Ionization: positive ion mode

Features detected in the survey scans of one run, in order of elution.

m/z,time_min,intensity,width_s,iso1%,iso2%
1055.902,17.33,4.5e1,4,-,-
643.547,17.34,1.5e2,10,-,-
611.526,17.34,1.4e2,5,-,-
689.564,17.34,1.2e2,9,-,-
701.588,17.34,1.1e2,4,-,-
713.605,17.34,9.5e1,7,-,-
533.365,17.34,8.1e1,22,-,-
486.397,17.34,7.8e1,4,-,-
680.598,17.34,7.0e1,3,-,-
741.617,17.34,6.6e1,3,-,-
567.473,17.34,1.6e2,5,-,-
544.466,17.34,1.4e2,11,-,-
696.575,17.34,1.3e2,5,-,-
711.593,17.34,9.3e1,8,-,-
724.615,17.34,8.2e1,7,-,-
500.405,17.34,7.3e1,6,-,-
680.482,17.35,8.5e1,5,-,-
788.626,17.35,6.7e1,11,-,-
685.447,17.35,6.6e1,5,-,-
951.785,17.35,4.6e1,4,-,-
645.552,17.36,1.6e2,6,-,-
490.419,17.36,1.2e2,8,-,-
415.307,17.36,1.1e2,12,-,-
746.577,17.36,9.9e1,3,-,-
338.338,17.36,8.8e1,6,-,-
732.544,17.36,7.9e1,6,-,-
677.515,17.36,7.0e1,4,-,-
665.672,17.36,6.1e1,3,-,-
510.475,17.37,1.6e2,7,-,-
681.551,17.37,1.4e2,5,-,-
747.548,17.37,9.9e1,3,-,-
450.390,17.37,9.8e1,10,-,-
399.304,17.37,8.7e1,4,-,-
1047.905,17.37,6.1e1,4,-,-
368.305,17.37,4.7e1,5,-,-
983.852,17.37,4.5e1,5,-,-
697.581,17.38,1.2e2,8,-,-
671.566,17.38,1.2e2,3,-,-
667.566,17.39,1.1e2,9,-,-
457.350,17.39,8.2e1,11,-,-
460.369,17.39,7.3e1,4,-,-
422.366,17.39,6.9e1,8,-,-
469.438,17.39,1.1e2,5,-,-
667.553,17.39,1.0e2,4,-,-
736.590,17.39,9.0e1,3,-,-
612.181,17.39,7.8e1,4,-,-
760.599,17.39,6.9e1,12,-,-
1033.892,17.39,4.9e1,6,-,-
1041.921,17.39,4.8e1,4,-,-
418.332,17.39,3.8e1,5,-,-
513.415,17.40,1.6e2,8,-,-
703.569,17.40,1.3e2,4,-,-
497.468,17.40,1.3e2,4,-,-
553.539,17.40,1.2e2,10,-,-
712.623,17.40,1.2e2,5,-,-
433.346,17.40,8.3e1,3,-,-
394.339,17.40,8.3e1,10,-,-
610.191,17.40,5.7e1,6,-,-
453.408,17.41,1.6e2,27,-,-
625.538,17.41,1.5e2,7,-,-
699.600,17.41,1.4e2,4,-,-
551.434,17.41,1.1e2,7,-,-
394.332,17.41,7.9e1,4,-,-
756.619,17.41,7.1e1,5,-,-
436.374,17.41,7.1e1,10,-,-
396.337,17.42,1.6e2,3,-,-
512.414,17.42,1.6e2,13,-,-
904.704,17.42,1.5e2,5,58,-
684.591,17.42,1.5e2,8,-,-
525.499,17.42,1.3e2,9,-,-
690.642,17.43,1.3e2,4,-,-
511.398,17.43,8.5e1,5,-,-
721.589,17.43,8.0e1,6,-,-
313.240,17.43,5.6e1,3,-,-
1021.889,17.43,4.7e1,7,-,-
584.490,17.44,1.6e2,3,-,-
659.546,17.44,1.5e2,9,-,-
714.619,17.44,1.2e2,3,-,-
395.335,17.44,1.1e2,46,-,-
476.407,17.44,1.1e2,14,-,-
728.632,17.44,1.1e2,2,-,-
719.554,17.44,7.3e1,9,-,-
420.335,17.44,6.8e1,5,-,-
706.709,17.44,6.4e1,6,-,-
1013.881,17.44,5.4e1,5,-,-
458.358,17.44,4.1e1,6,-,-
860.669,17.44,1.6e2,3,75,-
642.551,17.44,1.5e2,7,-,-
683.577,17.44,1.3e2,4,-,-
539.521,17.44,1.1e2,3,-,-
742.650,17.44,9.1e1,4,-,-
790.602,17.44,8.0e1,6,-,-
682.587,17.45,1.1e2,9,-,-
821.606,17.45,1.0e2,6,-,-
1037.903,17.45,4.8e1,5,-,-
629.526,17.46,1.6e2,4,-,-
671.568,17.46,1.4e2,24,-,-
504.427,17.46,1.4e2,11,-,-
727.615,17.46,9.4e1,18,-,-
433.349,17.46,8.7e1,5,-,-
724.628,17.46,8.5e1,5,-,-
486.395,17.46,7.4e1,5,-,-
448.369,17.46,7.1e1,11,-,-
758.602,17.46,6.9e1,9,-,-
702.684,17.46,6.3e1,5,-,-
759.610,17.46,6.0e1,9,-,-
761.235,17.46,5.6e1,3,-,-
1057.910,17.46,5.2e1,3,-,-
418.324,17.46,5.1e1,3,-,-
832.651,17.46,5.0e1,4,-,-
354.288,17.46,4.8e1,6,-,-
654.565,17.47,1.3e2,3,-,-
466.413,17.47,1.2e2,12,-,-
516.435,17.47,1.2e2,8,-,-
476.402,17.47,1.1e2,11,-,-
754.653,17.47,8.1e1,7,-,-
497.373,17.47,7.2e1,6,-,-
381.325,17.47,7.1e1,4,-,-
420.341,17.47,6.6e1,15,-,-
837.595,17.47,5.9e1,6,-,-
772.246,17.47,5.9e1,15,-,-
657.556,17.48,1.5e2,16,-,-
391.291,17.48,9.6e1,11,-,-
460.365,17.48,8.1e1,6,-,-
526.533,17.48,7.7e1,9,-,-
775.597,17.48,6.0e1,8,-,-
643.549,17.49,1.6e2,9,-,-
777.576,17.49,1.5e2,6,-,-
554.456,17.49,1.2e2,5,-,-
786.632,17.49,8.8e1,6,62,-
611.518,17.50,1.5e2,7,-,-
664.634,17.50,1.5e2,4,-,-
437.378,17.50,1.4e2,21,-,-
742.622,17.50,1.3e2,6,-,-
713.609,17.50,9.6e1,8,-,-
448.380,17.50,7.6e1,6,-,-
610.181,17.50,5.6e1,4,-,-
992.832,17.50,4.6e1,3,-,-
1048.903,17.50,4.5e1,5,-,-
646.608,17.50,1.6e2,4,-,-
733.563,17.50,1.4e2,7,-,-
474.387,17.50,9.2e1,15,-,-
721.590,17.50,8.5e1,4,-,-
427.386,17.50,7.1e1,4,-,-
422.361,17.50,7.0e1,18,-,-
1044.917,17.50,5.3e1,4,-,-
985.834,17.50,5.1e1,7,-,-
530.452,17.51,1.7e2,6,-,-
729.605,17.51,1.6e2,7,60,46
711.604,17.51,1.1e2,4,-,-
744.588,17.51,8.1e1,6,-,-
532.462,17.52,1.6e2,9,-,-
511.480,17.52,1.2e2,4,-,-
709.567,17.52,1.1e2,6,-,-
692.663,17.52,1.1e2,10,-,-
144.982,17.52,1.0e2,4,-,-
489.335,17.52,8.7e1,6,-,-
740.627,17.52,8.3e1,9,-,-
732.591,17.52,7.2e1,2,-,-
790.608,17.52,6.6e1,5,-,-
937.750,17.52,5.2e1,4,-,-
701.215,17.52,4.7e1,3,-,-
639.551,17.53,1.4e2,6,-,-
397.343,17.53,1.0e2,29,-,-
500.404,17.53,8.5e1,2,-,-
760.595,17.53,7.5e1,4,-,-
472.376,17.53,5.9e1,3,-,-
367.312,17.53,5.3e1,2,-,-
406.326,17.53,4.8e1,4,-,-
712.618,17.54,1.5e2,21,-,-
647.574,17.54,1.5e2,7,-,-
740.641,17.54,9.6e1,8,-,-
436.380,17.54,6.9e1,11,-,-
1039.914,17.54,5.5e1,5,-,-
659.556,17.55,1.6e2,9,-,-
662.633,17.55,1.5e2,5,-,-
660.632,17.55,1.3e2,4,-,-
335.278,17.55,1.3e2,36,-,-
700.222,17.55,1.0e2,9,-,-
695.577,17.55,9.6e1,5,-,-
394.334,17.55,7.3e1,5,-,-
704.558,17.55,7.1e1,6,-,-
448.373,17.55,6.6e1,5,-,-
1021.874,17.55,4.7e1,6,-,-
565.533,17.55,1.5e2,4,-,-
687.585,17.55,1.2e2,6,-,-
423.355,17.55,1.2e2,11,-,-
745.594,17.55,8.7e1,5,-,-
338.345,17.55,5.3e1,5,-,-
1083.933,17.55,4.9e1,5,-,-
510.476,17.56,1.6e2,7,-,-
551.522,17.56,1.4e2,4,-,-
540.531,17.56,1.3e2,3,-,-
596.608,17.56,1.0e2,3,-,-
722.597,17.56,8.2e1,4,-,-
338.339,17.56,5.8e1,3,-,-
427.398,17.56,5.4e1,4,-,-
969.809,17.56,5.2e1,5,-,-
658.529,17.57,1.7e2,7,-,-
669.568,17.57,1.3e2,24,-,-
